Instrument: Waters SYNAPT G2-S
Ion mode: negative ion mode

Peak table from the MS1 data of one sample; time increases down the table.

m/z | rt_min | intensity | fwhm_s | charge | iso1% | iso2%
670.761 | 12.80 | 2.9e2 | 60 | - | - | -
812.669 | 12.80 | 2.8e2 | 36 | - | - | -
167.034 | 12.80 | 2.0e2 | 25 | - | - | -
136.892 | 12.88 | 1.5e3 | 109 | 1 | 18 | -
196.024 | 12.88 | 5.0e2 | 88 | - | - | -
172.098 | 12.88 | 4.9e2 | 56 | - | - | -
234.971 | 12.88 | 4.4e2 | 23 | - | - | -
228.982 | 12.88 | 4.0e2 | 43 | - | - | -
154.996 | 12.88 | 3.2e2 | 23 | - | - | -
738.748 | 12.88 | 2.7e2 | 40 | - | - | -
492.806 | 12.88 | 2.6e2 | 60 | - | - | -
166.955 | 12.88 | 1.9e2 | 36 | - | - | -
399.175 | 12.94 | 1.5e3 | 52 | 1 | 26 | -
271.063 | 12.94 | 5.5e2 | 93 | - | - | -
104.954 | 12.94 | 4.2e2 | 36 | - | - | -
132.900 | 12.94 | 3.4e2 | 93 | - | - | -
278.969 | 12.94 | 2.5e2 | 60 | - | - | -
796.697 | 12.94 | 2.4e2 | 60 | - | - | -
422.824 | 12.94 | 2.4e2 | 61 | - | - | -
201.988 | 12.94 | 2.2e2 | 96 | - | - | -
748.771 | 12.94 | 1.9e2 | 33 | - | - | -
165.019 | 12.94 | 1.7e2 | 28 | - | - | -
279.122 | 13.02 | 4.9e2 | 41 | - | - | -
137.024 | 13.02 | 4.7e2 | 20 | - | - | -
239.065 | 13.02 | 3.9e2 | 33 | - | - | -
321.209 | 13.02 | 3.6e2 | 23 | - | - | -
122.033 | 13.02 | 2.8e2 | 64 | - | - | -
123.902 | 13.02 | 2.4e2 | 48 | - | - | -
144.046 | 13.07 | 7.0e2 | 93 | - | - | -
170.943 | 13.07 | 5.4e2 | 76 | - | - | -
805.609 | 13.07 | 4.5e2 | 33 | - | - | -
125.929 | 13.07 | 3.6e2 | 52 | - | - | -
224.998 | 13.07 | 2.9e2 | 97 | - | - | -
185.007 | 13.07 | 2.0e2 | 33 | - | - | -
490.811 | 13.13 | 3.8e2 | 97 | - | - | -
461.154 | 13.13 | 3.3e2 | 40 | - | - | -
212.910 | 13.13 | 2.8e2 | 36 | - | - | -
529.302 | 13.13 | 2.7e2 | 23 | - | - | -
251.050 | 13.13 | 2.3e2 | 43 | - | - | -
393.168 | 13.21 | 2.1e3 | 24 | - | - | -
132.868 | 13.21 | 2.0e3 | 17 | - | - | -
134.865 | 13.21 | 1.9e3 | 17 | - | - | -
157.012 | 13.21 | 1.2e3 | 73 | - | - | -
136.863 | 13.21 | 9.9e2 | 17 | - | - | -
762.749 | 13.21 | 8.8e2 | 17 | - | - | -
390.876 | 13.21 | 7.9e2 | 113 | - | - | -
180.923 | 13.21 | 7.7e2 | 12 | - | - | -
558.799 | 13.21 | 7.0e2 | 52 | - | - | -
364.867 | 13.21 | 6.1e2 | 25 | - | - | -
224.912 | 13.21 | 5.6e2 | 15 | - | - | -
254.904 | 13.21 | 5.5e2 | 41 | - | - | -
149.024 | 13.21 | 5.4e2 | 43 | - | - | -
544.822 | 13.21 | 5.3e2 | 52 | - | - | -
183.011 | 13.21 | 5.0e2 | 28 | - | - | -
182.920 | 13.21 | 5.0e2 | 20 | - | - | -
187.097 | 13.21 | 4.7e2 | 20 | - | - | -
586.796 | 13.21 | 3.2e2 | 93 | - | - | -
644.756 | 13.21 | 3.2e2 | 25 | - | - | -
408.848 | 13.21 | 2.9e2 | 68 | - | - | -
172.992 | 13.21 | 2.8e2 | 36 | - | - | -
662.823 | 13.21 | 2.3e2 | 40 | - | - | -
664.864 | 13.21 | 2.0e2 | 56 | - | - | -
636.810 | 13.27 | 4.1e3 | 17 | - | - | -
788.755 | 13.27 | 3.9e3 | 17 | 1 | 20 | 41
416.879 | 13.27 | 3.6e3 | 28 | - | - | -
568.824 | 13.27 | 3.6e3 | 20 | - | - | -
348.893 | 13.27 | 2.9e3 | 52 | - | - | -
720.770 | 13.27 | 2.7e3 | 20 | 1 | 15 | 34
804.730 | 13.27 | 2.2e3 | 17 | - | - | -
500.838 | 13.27 | 2.2e3 | 37 | - | - | -
339.197 | 13.27 | 2.1e3 | 40 | 1 | 29 | -
652.783 | 13.27 | 1.9e3 | 20 | - | - | -
736.743 | 13.27 | 1.6e3 | 22 | - | - | -
144.923 | 13.27 | 1.6e3 | 29 | - | - | -
584.798 | 13.27 | 1.5e3 | 45 | - | - | -
238.930 | 13.27 | 1.3e3 | 65 | - | - | -
706.796 | 13.27 | 1.3e3 | 17 | - | - | -
362.234 | 13.27 | 1.3e3 | 24 | - | - | -
432.852 | 13.27 | 1.2e3 | 17 | - | - | -
694.769 | 13.27 | 1.1e3 | 17 | - | - | -
196.947 | 13.27 | 1.0e3 | 73 | - | - | -
710.741 | 13.27 | 1.0e3 | 13 | - | - | -
806.727 | 13.27 | 9.9e2 | 17 | - | - | -
570.823 | 13.27 | 9.7e2 | 20 | - | - | -
638.810 | 13.27 | 9.2e2 | 20 | - | - | -
502.837 | 13.27 | 9.0e2 | 24 | - | - | -
752.719 | 13.27 | 8.9e2 | 17 | - | - | -
820.701 | 13.27 | 8.6e2 | 25 | - | - | -
626.782 | 13.27 | 8.6e2 | 20 | - | - | -
418.877 | 13.27 | 7.5e2 | 33 | - | - | -
642.754 | 13.27 | 7.1e2 | 13 | - | - | -
307.193 | 13.27 | 6.8e2 | 32 | - | - | -
822.699 | 13.27 | 6.6e2 | 25 | - | - | -
738.740 | 13.27 | 6.5e2 | 25 | - | - | -
406.849 | 13.27 | 4.8e2 | 65 | - | - | -
365.233 | 13.27 | 4.6e2 | 20 | - | - | -
285.115 | 13.27 | 4.3e2 | 33 | - | - | -
545.115 | 13.27 | 3.6e2 | 20 | - | - | -
806.613 | 13.27 | 3.3e2 | 56 | - | - | -
392.874 | 13.27 | 3.2e2 | 81 | - | - | -
